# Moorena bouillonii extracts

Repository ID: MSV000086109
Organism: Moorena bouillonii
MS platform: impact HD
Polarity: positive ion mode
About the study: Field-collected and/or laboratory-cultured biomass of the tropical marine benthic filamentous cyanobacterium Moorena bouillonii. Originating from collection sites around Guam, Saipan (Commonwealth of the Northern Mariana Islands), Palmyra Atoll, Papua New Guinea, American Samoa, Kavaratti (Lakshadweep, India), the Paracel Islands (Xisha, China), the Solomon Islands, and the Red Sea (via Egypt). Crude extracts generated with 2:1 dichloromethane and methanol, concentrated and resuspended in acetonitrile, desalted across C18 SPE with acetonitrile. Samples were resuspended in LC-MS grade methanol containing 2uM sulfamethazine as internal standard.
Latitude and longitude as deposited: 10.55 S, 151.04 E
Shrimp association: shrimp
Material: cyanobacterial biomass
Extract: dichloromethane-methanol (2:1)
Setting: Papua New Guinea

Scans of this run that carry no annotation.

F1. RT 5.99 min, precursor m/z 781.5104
781.5109|999;779.7075|12;779.4974|34;779.3929|23;778.6713|9;778.4980|8;778.3817|38;739.3386|10;720.4692|11;720.3795|29;719.3690|58;697.3262|26;653.3346|8;528.2848|16;527.2805|39;497.2982|9;496.2939|37;495.2876|111;473.3117|12;429.3705|7;427.2689|11;419.2942|8;414.2627|33;413.2582|124;394.2904|8;393.2944|22;392.3163|8;391.3402|17;391.3136|14;391.2788|8;390.3352|18;389.3286|61;311.2428|16;310.1957|7;309.1930|40;237.2041|15

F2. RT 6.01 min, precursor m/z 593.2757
593.2749|999;591.4205|41;565.2828|68;550.2880|162;549.2850|421;505.2431|77;504.2442|390;503.2415|983

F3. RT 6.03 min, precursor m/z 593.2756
593.2750|999;565.2783|87;550.2869|172;549.2840|391;521.2879|47;505.2452|65;504.2440|389;503.2410|972

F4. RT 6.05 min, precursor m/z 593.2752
593.2750|825;565.2780|73;550.2873|169;549.2848|406;521.2866|47;505.2451|67;504.2440|375;503.2411|999

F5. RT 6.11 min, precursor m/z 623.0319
623.0314|999;558.0143|299;541.0073|99;540.0034|895;477.9858|342;475.9904|191;457.9774|53;455.9828|179;415.9665|119;413.9708|118;393.9629|195;373.9554|41;353.9460|40;351.9497|68;331.9430|92;290.9151|39;289.9309|51

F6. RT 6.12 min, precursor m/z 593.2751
593.2750|999;591.4576|72;565.2797|84;550.2877|162;549.2844|429;521.2879|49;505.2433|71;504.2437|405;503.2412|985

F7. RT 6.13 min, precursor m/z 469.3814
469.3814|999;467.3651|136;298.2627|20;288.2385|12;271.2308|45;270.2293|223;242.1953|12;227.1828|32;88.0466|10

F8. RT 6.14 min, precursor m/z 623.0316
623.0317|999;558.0155|252;541.0077|85;540.0044|815;477.9858|311;475.9891|181;457.9771|60;455.9829|132;415.9664|105;413.9700|122;393.9636|185;351.9502|77;331.9442|96;289.9309|48

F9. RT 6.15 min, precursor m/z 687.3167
687.3157|325;685.3411|121;684.3386|754;683.3348|81;643.2874|73;642.2800|62;639.2957|44;638.2950|314;637.2937|79;625.3220|72;610.2997|46;597.2867|138;596.2842|999;595.2813|493;594.2784|199;578.2730|65;552.2934|241;551.2909|183;550.2865|110;542.2294|47;506.2497|114;505.2458|125;504.2429|80

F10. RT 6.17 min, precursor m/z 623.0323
623.0313|999;558.0147|263;541.0062|101;540.0040|871;477.9855|347;475.9892|179;457.9782|51;455.9825|165;415.9654|102;413.9708|121;393.9636|186;373.9569|37;351.9525|71;331.9440|94;329.9479|37;289.9306|59;269.9236|40

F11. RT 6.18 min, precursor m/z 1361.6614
683.3362|106;682.3329|427;681.3297|999;635.2868|98;593.2759|46;549.2841|47

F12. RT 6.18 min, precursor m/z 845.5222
845.5217|999;704.3159|54;703.3126|115;683.3366|38;682.3317|362;681.3301|862;636.2911|71;635.2847|186;622.3177|50;594.2826|117;593.2751|317;550.2886|47;549.2856|142;544.2938|99;543.2910|260

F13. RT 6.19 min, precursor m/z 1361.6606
683.3359|108;682.3331|432;681.3300|999;635.2874|102;593.2756|58;549.2842|54

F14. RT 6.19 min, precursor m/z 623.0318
623.0311|999;558.0159|304;541.0081|101;540.0051|895;478.9855|38;477.9853|353;475.9902|194;457.9804|60;455.9832|173;415.9658|120;413.9705|126;395.9588|43;393.9629|194;373.9568|39;353.9478|36;351.9518|77;331.9443|112;290.9150|37;289.9313|67;125.9656|38

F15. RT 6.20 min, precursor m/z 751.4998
751.4991|999;749.7066|30;749.6395|46;749.5281|79;748.6971|32;748.5379|91;497.3017|37;496.2930|174;495.2894|698;311.2501|84

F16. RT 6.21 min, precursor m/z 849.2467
847.5294|97;846.5259|318;845.5217|346;683.3364|118;682.3328|449;681.3306|999;636.2921|70;635.2875|127;622.3138|56;594.2811|128;593.2748|337;550.2878|50;549.2839|130;544.2951|65;543.2930|131

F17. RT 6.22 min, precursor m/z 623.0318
623.0319|999;559.0171|38;558.0149|307;541.0063|97;540.0043|912;478.9820|38;477.9854|335;475.9898|200;457.9792|59;455.9833|173;415.9660|112;413.9698|138;393.9639|205;373.9560|47;353.9476|39;351.9516|92;331.9442|102;329.9479|42;291.9276|38;289.9304|60;269.9242|40

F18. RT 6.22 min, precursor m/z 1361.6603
683.3361|107;682.3334|433;681.3303|999;635.2874|76;593.2755|44;549.2842|43

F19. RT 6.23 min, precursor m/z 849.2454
847.5313|60;846.5251|125;845.5207|99;807.2286|72;766.2202|47;765.2147|121;721.2241|44;683.3359|125;682.3333|505;681.3293|999;636.2916|86;635.2860|176;622.3141|47;594.2791|131;593.2748|383;550.2907|54;549.2849|141;543.2927|51

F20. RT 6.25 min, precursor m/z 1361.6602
683.3367|106;682.3329|428;681.3298|999;635.2874|95;593.2761|52;549.2858|51

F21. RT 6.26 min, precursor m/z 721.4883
721.4887|999;719.4720|93;718.6513|7;619.2949|13;559.2689|8;496.2933|43;495.2899|170;493.2735|7;473.3049|10;468.2587|26;467.2570|96;311.2455|23;283.2146|12

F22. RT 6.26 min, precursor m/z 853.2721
853.2714|999;809.2294|43;808.2302|208;807.2276|433;794.2567|75;779.2339|55;767.2253|87;766.2211|388;765.2175|895;747.2013|45;722.2302|121;721.2245|334;683.3359|132;682.3332|389;681.3304|217;675.1848|84;636.2922|40;635.2864|39;595.2820|43;594.2776|117;593.2750|103

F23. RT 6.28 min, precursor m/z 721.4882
721.4882|999;719.4709|40;497.2970|10;496.2941|41;495.2896|166;473.3078|10;468.2617|22;467.2580|88;311.2462|18;283.2153|12;237.2050|7;127.0132|8

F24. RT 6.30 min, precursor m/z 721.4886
721.4888|999;719.4788|9;497.2970|9;496.2927|44;495.2903|180;473.3073|11;468.2608|25;467.2574|98;312.2499|8;311.2477|25;283.2140|16;237.2073|8;127.0129|8

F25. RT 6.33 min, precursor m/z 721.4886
721.4886|999;497.2978|8;496.2927|46;495.2897|167;473.3073|11;468.2607|26;467.2573|95;312.2506|8;311.2469|21;283.2136|15;237.2049|8;127.0130|7

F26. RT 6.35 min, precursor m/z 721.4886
721.4880|999;497.2948|10;496.2937|51;495.2894|175;473.3060|13;468.2601|28;467.2574|97;312.2493|8;311.2480|28;283.2142|16;237.2053|10;127.0130|9

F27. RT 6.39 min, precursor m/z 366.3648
366.3645|303;285.2854|164;284.2824|999

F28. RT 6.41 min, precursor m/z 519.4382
519.4373|999;517.4148|212;516.4458|55;239.0730|65;237.2065|116;219.1936|51;210.1759|44;209.1713|174;191.1593|101;185.1366|35;177.0683|103;167.1209|33;163.1316|47;149.1087|178;147.0929|40;139.0888|50;137.1106|56;136.0965|43;135.0919|331;125.0698|47;123.0904|102;122.0770|56;121.0746|316;111.0890|74;111.0526|40;109.0728|204;107.0582|111;107.0178|195;97.0711|94;96.0591|36;95.0558|144;91.0235|41;83.0544|103;81.0379|170;79.0213|82;69.0363|104

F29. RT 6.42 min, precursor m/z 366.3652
366.3651|814;285.2856|198;284.2820|999;198.1658|41;130.1339|113

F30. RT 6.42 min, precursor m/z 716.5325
713.5473|63;713.3496|40;625.2899|59;520.4419|154;519.4373|391;496.2912|51;495.2898|701;473.3047|60;467.2574|381;312.2515|146;311.2466|999;284.2195|150;283.2140|785;237.2048|88;209.1715|49;121.0742|46;109.0726|41
